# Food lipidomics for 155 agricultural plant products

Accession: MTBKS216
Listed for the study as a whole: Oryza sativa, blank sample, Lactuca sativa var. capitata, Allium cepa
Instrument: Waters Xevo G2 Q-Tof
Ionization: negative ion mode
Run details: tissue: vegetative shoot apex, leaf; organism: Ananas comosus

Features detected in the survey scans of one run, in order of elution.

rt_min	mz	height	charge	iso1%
0.20	261.890	5.3e2	-	-
0.20	252.994	1.9e2	-	-
0.21	178.977	6.0e2	-	-
0.21	263.889	3.5e2	-	-
0.21	318.726	3.6e2	-	-
0.22	320.715	6.0e2	-	-
0.22	142.883	2.6e2	-	-
0.23	206.973	3.6e2	-	-
0.24	1232.569	7.1e2	-	-
0.24	369.106	6.5e2	-	-
0.24	182.839	2.7e2	-	-
0.24	147.035	2.4e2	-	-
0.26	159.029	7.9e2	-	-
0.26	777.233	7.1e2	-	-
0.26	180.064	6.1e2	-	-
0.26	1028.514	5.9e2	-	-
0.26	1375.609	4.3e2	-	-
0.26	1322.583	4.0e2	-	-
0.26	1331.580	3.2e2	-	-
0.29	672.181	6.0e2	-	-
0.29	391.164	4.6e2	-	-
0.34	163.037	6.2e2	-	-
0.34	974.502	3.4e2	-	-
0.34	171.103	2.0e2	-	-
0.35	163.044	5.6e2	-	-
0.35	1288.604	5.2e2	-	-
0.35	154.998	3.3e2	-	-
0.37	908.476	6.1e2	-	-
0.37	907.468	5.6e2	-	-
0.37	320.719	5.3e2	-	-
0.37	1245.594	4.0e2	1	101
0.37	1111.520	2.5e2	-	-
0.38	134.019	6.6e2	-	-
0.38	1333.619	5.4e2	-	-
0.38	1071.544	4.3e2	-	-
0.38	1289.591	3.5e2	-	-
0.38	142.884	2.2e2	-	-
0.38	469.306	1.9e2	-	-
0.40	865.463	6.9e2	1	44
0.40	359.077	5.1e2	-	-
